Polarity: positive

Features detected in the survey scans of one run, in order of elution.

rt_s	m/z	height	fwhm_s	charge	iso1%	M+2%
497	445.334	4.7e3	61	-	-	-
497	354.284	7.9e3	71	-	-	-
497	336.326	6.0e3	3	1	24	-
497	384.313	4.2e3	6	-	-	-
498	472.360	8.4e3	15	-	-	-
498	339.291	6.8e3	4	-	-	-
498	299.140	1.8e4	3	1	18	-
498	584.259	6.4e3	3	-	-	-
498	607.250	6.2e3	3	1	40	-
499	428.335	9.2e3	22	1	31	-
499	339.288	7.0e3	17	-	-	-
499	585.268	6.4e3	3	-	-	-
499	516.384	5.7e3	32	-	-	-
499	229.139	1.0e4	8	-	-	-
500	384.307	4.1e3	10	-	-	-
500	247.163	5.9e3	5	-	-	-
501	248.055	4.3e3	11	-	-	-
501	220.026	5.8e3	8	-	-	-
501	357.137	7.7e3	77	1	22	-
502	312.092	6.1e3	4	1	23	25
502	341.305	4.2e3	3	-	-	-
502	230.141	4.0e3	4	-	-	-
503	633.146	9.8e3	2	1	53	36
503	686.436	5.8e3	15	-	-	-
503	236.070	5.7e3	3	-	-	-
504	450.289	7.2e3	25	-	-	-
504	247.167	6.5e3	13	-	-	-
504	685.433	1.4e4	15	-	-	-
505	522.596	1.3e4	4	1	37	9
505	585.267	2.5e4	3	1	31	8
505	607.251	2.0e4	3	1	31	7
505	583.254	5.0e3	3	-	-	-
505	629.238	4.1e3	3	-	-	-
505	584.260	1.8e4	3	-	-	-
505	283.106	7.0e3	3	-	-	-
506	603.219	5.0e3	3	-	-	-
507	708.506	2.7e4	17	1	45	9
507	663.452	2.1e4	15	-	-	-
507	776.583	7.3e3	3	1	36	-
507	220.023	6.0e3	6	-	-	-
508	732.558	1.6e4	4	1	38	11
508	149.082	5.8e3	22	-	-	-
508	737.512	4.5e3	6	1	55	-
508	472.363	6.8e3	6	-	-	-
508	737.523	5.6e3	3	-	-	-
509	688.532	2.2e4	4	1	37	9
509	693.492	9.3e3	4	1	44	10
510	644.507	2.4e4	4	1	36	8
510	649.461	1.8e4	4	1	35	8
510	332.332	1.8e4	2	-	-	-
510	312.326	1.1e4	2	-	-	-
510	241.883	8.8e3	2	-	-	-
510	366.375	7.8e3	2	-	-	-
510	167.993	5.8e3	4	-	-	-
510	212.071	4.7e3	1	-	-	-
510	382.312	4.2e3	9	-	-	-
511	600.482	2.6e4	3	1	34	7
511	229.142	1.1e4	20	-	-	-
511	471.328	4.7e3	10	-	-	-
511	556.457	2.2e4	3	1	32	7
511	540.461	1.2e4	4	1	36	8
511	584.487	1.0e4	4	1	36	-
511	512.428	8.1e3	4	1	37	-
511	427.304	7.7e3	93	-	-	-
511	359.240	7.6e3	42	-	-	-
511	628.508	5.7e3	4	1	41	-
511	538.340	5.0e3	17	-	-	-
511	473.360	1.9e4	4	1	27	-
511	236.070	6.4e3	14	-	-	-
511	177.113	4.0e3	40	-	-	-
512	230.141	4.2e3	23	-	-	-
512	163.097	5.2e3	113	-	-	-
512	425.213	1.4e4	64	1	20	-
512	472.358	6.1e3	14	-	-	-
513	406.266	7.0e3	24	-	-	-
515	220.023	6.8e3	5	-	-	-
515	149.023	1.9e4	4	-	-	-
515	261.133	1.2e4	3	-	-	-
515	429.240	1.1e4	4	1	28	11
515	413.635	7.3e3	2	-	-	-
515	121.028	5.3e3	3	-	-	-
516	247.167	6.5e3	4	-	-	-
517	217.104	1.4e4	56	-	-	-
517	248.055	4.6e3	5	-	-	-
517	236.073	5.5e3	3	-	-	-
517	550.628	9.4e3	5	-	-	-
518	248.059	4.5e3	2	-	-	-
519	234.040	2.2e4	108	-	-	-
519	487.278	1.2e4	16	-	-	-
519	447.285	5.4e3	17	-	-	-
520	459.301	9.7e3	3	1	31	-
520	437.195	5.0e3	37	-	-	-
520	504.358	1.1e4	3	1	34	-
520	403.238	4.8e3	3	1	22	-
520	190.107	4.5e3	59	-	-	-
520	761.587	4.9e3	9	-	-	-
522	415.218	5.9e3	3	-	-	-
522	248.059	4.7e3	3	-	-	-
523	664.461	6.1e3	11	-	-	-
523	786.598	4.8e3	8	-	-	-
523	217.104	1.4e4	8	-	-	-
523	229.142	1.1e4	13	-	-	-
523	247.167	5.5e3	4	-	-	-
523	162.102	5.0e3	165	-	-	-
523	103.956	1.9e4	107	1	3	-
525	220.023	6.9e3	5	-	-	-
525	321.315	5.1e3	3	1	26	-
527	189.113	5.5e3	72	-	-	-
530	312.326	1.7e4	4	1	22	-
531	248.055	4.4e3	3	-	-	-
532	441.296	1.3e4	7	1	28	5
532	419.314	5.5e3	5	1	29	-
533	429.368	4.5e3	4	1	37	-
533	236.073	4.2e3	3	-	-	-
534	220.023	6.8e3	11	-	-	-
534	248.055	4.3e3	2	-	-	-
534	357.135	4.1e3	7	-	-	-
536	220.026	6.6e3	3	-	-	-
539	189.115	4.3e3	5	-	-	-
540	284.295	2.0e4	2	-	-	-
540	312.325	9.6e3	2	-	-	-
540	167.992	7.2e3	1	-	-	-
540	346.890	4.9e3	3	-	-	-
540	318.925	4.3e3	2	-	-	-
541	383.200	4.8e3	4	-	-	-
541	229.141	8.6e3	28	-	-	-
543	220.026	5.8e3	5	-	-	-
543	455.315	4.9e3	6	-	-	-
544	217.107	1.4e4	3	-	-	-
549	149.931	2.5e4	61	-	-	-
551	147.931	2.5e4	61	-	-	-
556	220.023	5.7e3	11	-	-	-
557	190.957	4.2e3	60	-	-	-
561	220.026	5.5e3	2	-	-	-
564	220.026	5.6e3	3	-	-	-
565	229.142	7.6e3	1	-	-	-
566	429.368	4.8e3	3	-	-	-
567	359.239	4.1e3	18	-	-	-
570	209.200	2.2e4	2	-	-	-
570	332.331	1.5e4	3	-	-	-
570	140.999	9.8e3	3	-	-	-
570	310.311	7.8e3	2	-	-	-
570	167.992	6.4e3	1	-	-	-
570	280.094	6.1e3	7	-	-	-
571	261.130	1.3e4	57	-	-	-
571	782.561	4.1e3	22	-	-	-
572	531.407	7.5e3	3	-	-	-
573	553.388	1.4e4	4	1	29	12
573	189.112	4.5e3	82	-	-	-
576	236.070	5.0e3	31	1	14	-
577	760.580	4.1e3	64	-	-	-
582	163.097	4.3e3	14	-	-	-
587	441.236	4.2e3	31	-	-	-
589	220.023	5.5e3	15	-	-	-
591	220.023	4.9e3	3	-	-	-
592	236.070	4.5e3	13	-	-	-
595	220.023	5.0e3	6	-	-	-
600	209.201	2.2e4	2	-	-	-
600	332.330	1.6e4	2	-	-	-
600	312.326	1.2e4	3	-	-	-
600	310.311	1.1e4	2	-	-	-
600	140.999	1.0e4	1	-	-	-
600	167.992	6.6e3	1	-	-	-
600	316.924	5.5e3	2	-	-	-
601	782.564	4.8e3	36	1	41	-
601	234.040	1.6e4	52	-	-	-
601	229.139	1.0e4	55	-	-	-
601	441.234	4.9e3	6	-	-	-
606	220.023	5.4e3	5	-	-	-
611	620.434	4.3e3	46	-	-	-
611	430.377	7.6e3	5	1	31	7
611	226.948	7.6e3	3	-	-	-
612	429.370	8.8e3	5	-	-	-
615	247.163	4.1e3	3	-	-	-
615	261.130	1.4e4	44	-	-	-
621	220.023	4.6e3	3	-	-	-
624	247.167	4.6e3	3	-	-	-
628	220.023	5.5e3	6	-	-	-
629	123.091	1.8e4	144	-	-	-
629	164.117	6.4e3	6	-	-	-
629	137.106	6.1e3	142	-	-	-
630	152.117	5.1e3	11	-	-	-
630	338.341	1.2e4	1	-	-	-
630	140.999	9.3e3	2	-	-	-
630	218.922	8.6e3	2	-	-	-
630	318.926	4.6e3	2	-	-	-
631	138.101	1.9e4	7	-	-	-
631	150.102	1.4e4	5	-	-	-
631	162.103	6.6e3	7	-	-	-
631	274.273	4.7e3	4	-	-	-
631	176.116	4.2e3	8	-	-	-
631	166.107	2.1e4	6	-	-	-
631	109.075	1.0e4	16	-	-	-
631	177.115	4.9e3	2	-	-	-
631	97.075	1.9e4	4	-	-	-
632	100.110	6.1e3	7	-	-	-
633	185.113	9.7e3	66	-	-	-
633	230.138	6.6e3	3	-	-	-
634	229.139	1.6e4	14	-	-	-
634	229.142	1.6e4	4	-	-	-
634	361.235	2.2e4	3	-	-	-
634	301.074	6.7e3	3	1	19	-
634	488.356	6.4e3	15	1	29	-
634	316.928	5.5e3	2	-	-	-
635	106.059	2.6e4	2	-	-	-
635	359.239	1.8e4	3	1	16	-
635	149.929	1.4e4	2	-	-	-
635	145.263	1.4e4	1	-	-	-
635	121.964	1.3e4	2	-	-	-
635	447.903	9.7e3	3	-	-	-
635	326.876	7.9e3	3	1	14	-
635	123.963	6.0e3	2	-	-	-
635	245.099	5.6e3	5	-	-	-
635	243.941	5.3e3	3	-	-	-
635	425.216	4.8e3	3	-	-	-
635	441.237	2.5e4	2	1	16	-
635	217.104	2.5e4	7	-	-	-
635	669.417	2.3e4	2	1	35	-
635	576.409	1.5e4	4	-	-	-
635	236.070	1.5e4	4	-	-	-
635	532.384	1.2e4	6	-	-	-
635	713.441	1.2e4	2	-	-	-
635	189.112	9.5e3	7	-	-	-
635	204.122	6.0e3	7	-	-	-
635	177.111	5.6e3	4	-	-	-
635	191.127	5.4e3	7	-	-	-
635	515.890	4.3e3	2	-	-	-
635	583.878	4.1e3	2	-	-	-
635	148.086	1.6e4	3	-	-	-
635	620.433	1.2e4	3	-	-	-
635	531.206	9.2e3	2	-	-	-
635	664.464	7.6e3	3	1	38	-
635	207.125	6.4e3	3	-	-	-
636	393.208	3.0e4	2	-	-	-
636	309.088	2.3e4	2	-	-	-
636	163.096	1.4e4	7	-	-	-
636	110.071	1.3e4	145	-	-	-
636	213.112	5.6e3	3	-	-	-
636	723.491	3.1e4	2	-	-	-
636	912.522	3.0e4	1	-	-	-
636	822.531	2.3e4	2	1	39	-
636	432.167	2.2e4	1	-	-	-
636	818.592	1.2e4	2	-	-	-
636	749.507	1.1e4	2	-	-	-
636	817.592	1.0e4	2	-	-	-
636	721.477	9.9e3	2	-	-	-
636	898.549	6.3e3	2	-	-	-
636	858.585	4.6e3	2	-	-	-
636	870.550	3.0e4	2	-	-	-
636	791.559	2.7e4	1	-	-	-
636	790.560	2.3e4	2	-	-	-
636	746.596	2.1e4	2	-	-	-
636	426.316	2.0e4	2	1	34	-
636	842.526	1.9e4	2	-	-	-
636	793.565	1.9e4	1	-	-	-
636	745.595	1.9e4	1	-	-	-
636	385.900	1.9e4	2	-	-	-
636	770.613	1.8e4	2	-	-	-
636	257.939	1.8e4	2	-	-	-
636	750.538	1.8e4	2	-	-	-
636	752.557	1.6e4	2	-	-	-
636	216.950	1.6e4	2	-	-	-
636	328.895	1.4e4	1	-	-	-
636	218.908	1.4e4	2	-	-	-
636	362.886	1.4e4	1	-	-	-
636	791.051	1.4e4	1	-	-	-
636	425.787	1.4e4	2	-	-	-
636	529.725	1.3e4	2	-	-	-
636	896.547	1.3e4	2	-	-	-
636	234.883	1.2e4	2	-	-	-
636	390.771	1.2e4	2	2	65	-
636	814.688	1.2e4	2	-	-	-
636	764.548	1.2e4	2	1	58	-
636	346.255	1.1e4	2	-	-	-
636	871.572	1.1e4	2	-	-	-
636	475.218	9.3e3	2	-	-	-
636	364.263	7.8e3	2	-	-	-
636	828.538	7.8e3	2	-	-	-
636	381.747	7.0e3	2	-	-	-
636	856.566	6.2e3	2	-	-	-
636	401.770	6.1e3	2	-	-	-
636	894.538	5.7e3	2	-	-	-
636	718.576	5.7e3	2	-	-	-
636	821.527	5.2e3	1	-	-	-
636	747.486	5.1e3	1	-	-	-
636	465.246	3.0e4	2	2	53	-
636	362.236	2.9e4	2	-	-	-
636	184.072	2.7e4	2	-	-	-
636	463.742	2.7e4	1	2	50	-
636	424.779	2.7e4	2	2	51	-
636	404.788	2.6e4	2	2	47	-
636	386.762	2.4e4	1	-	-	-
636	343.193	2.0e4	2	-	-	-
636	577.517	1.9e4	3	1	33	-
636	339.216	1.9e4	2	-	-	-
636	423.771	1.8e4	2	2	50	-
636	763.608	1.7e4	2	-	-	-
636	789.627	1.6e4	1	-	-	-
636	385.753	1.5e4	2	-	-	-
636	294.834	1.5e4	2	-	-	-
636	751.539	1.5e4	1	-	-	-
636	331.844	1.3e4	2	-	-	-
636	476.746	1.1e4	2	-	-	-
636	490.809	1.1e4	3	-	-	-
636	815.696	1.0e4	1	-	-	-
636	399.977	9.2e3	1	-	-	-
636	395.759	8.7e3	2	-	-	-
636	800.520	8.5e3	2	-	-	-
636	394.751	8.5e3	2	-	-	-
636	776.554	8.0e3	2	-	-	-
636	868.537	7.8e3	2	-	-	-
636	402.766	7.6e3	1	-	-	-
636	797.628	7.2e3	1	-	-	-
636	925.507	6.7e3	2	-	-	-
636	360.845	6.4e3	3	-	-	-
636	455.752	6.2e3	1	-	-	-
636	476.312	6.0e3	2	-	-	-
636	594.707	6.0e3	2	-	-	-
636	361.273	5.3e3	1	-	-	-
636	250.896	5.2e3	2	-	-	-
637	100.956	3.0e4	2	-	-	-
637	242.913	1.7e4	3	-	-	-
637	299.888	1.5e4	3	1	27	-
637	627.535	1.5e4	3	1	43	-
637	603.529	1.4e4	3	1	42	-
637	408.773	1.4e4	2	-	-	-
637	167.985	1.3e4	3	-	-	-
637	142.984	1.3e4	2	-	-	-
637	303.883	1.1e4	7	-	-	-
637	265.900	9.8e3	2	-	-	-
637	473.724	9.5e3	2	-	-	-
637	173.927	9.1e3	8	-	-	-
637	575.501	8.5e3	3	-	-	-
637	457.264	6.7e3	3	-	-	-
637	327.203	6.5e3	5	-	-	-
637	303.504	6.3e3	2	-	-	-
637	601.518	6.2e3	3	-	-	-
637	177.955	5.5e3	4	-	-	-
637	480.724	5.3e3	2	-	-	-
637	481.726	5.3e3	1	-	-	-
637	306.887	5.3e3	3	-	-	-
637	599.504	5.1e3	3	-	-	-
637	132.901	4.8e3	3	-	-	-
637	489.231	4.7e3	4	-	-	-
637	419.259	4.4e3	4	-	-	-
637	102.953	4.3e3	2	-	-	-
637	163.989	2.2e4	3	-	-	-
637	407.754	1.7e4	2	-	-	-
637	124.956	1.7e4	4	-	-	-
637	603.536	1.5e4	3	1	40	-
637	605.544	7.6e3	2	-	-	-
637	99.511	1.1e4	4	-	-	-
637	184.985	6.9e3	6	-	-	-
637	108.960	6.2e3	7	-	-	-
637	100.510	5.2e3	4	-	-	-
637	69.993	5.2e3	3	-	-	-
638	91.504	1.2e4	4	-	-	-
638	186.955	1.2e4	7	-	-	-
638	126.969	1.1e4	3	-	-	-
638	156.040	7.9e3	11	-	-	-
638	270.885	4.2e3	3	-	-	-
638	174.954	2.8e4	3	-	-	-
638	241.884	2.4e4	3	-	-	-
638	247.163	1.9e4	3	-	-	-
638	115.962	1.8e4	7	-	-	-
638	133.927	1.4e4	3	-	-	-
638	197.915	9.7e3	3	-	-	-
638	117.958	6.8e3	5	-	-	-
638	245.914	6.0e3	5	-	-	-
638	266.935	5.4e3	2	-	-	-
638	296.860	5.1e3	3	-	-	-
638	204.886	4.6e3	3	-	-	-
638	131.928	2.8e4	3	-	-	-
638	225.911	2.6e4	3	-	-	-
638	111.982	1.9e4	14	-	-	-
638	125.081	1.5e4	6	-	-	-
638	278.891	1.4e4	5	-	-	-
638	68.993	1.2e4	19	-	-	-
638	149.082	7.8e3	6	-	-	-
638	237.862	6.8e3	2	-	-	-
638	201.974	6.0e3	3	-	-	-
638	166.101	4.1e3	5	-	-	-
639	184.002	2.1e4	8	-	-	-
639	61.007	1.2e4	8	-	-	-
639	272.936	8.9e3	2	-	-	-
639	238.943	8.7e3	3	-	-	-
639	279.089	6.5e3	2	-	-	-
639	280.887	5.9e3	5	-	-	-
639	101.949	5.7e3	7	-	-	-
639	154.004	4.8e3	16	-	-	-
639	259.892	4.6e3	3	-	-	-
639	262.915	4.4e3	5	-	-	-
639	293.853	4.4e3	5	-	-	-
639	156.985	7.6e3	5	-	-	-
639	265.903	5.6e3	8	-	-	-
639	209.940	4.4e3	6	-	-	-
639	118.064	1.4e4	11	-	-	-
639	258.883	1.2e4	5	-	-	-
639	272.933	9.2e3	6	-	-	-
639	127.966	7.6e3	4	-	-	-
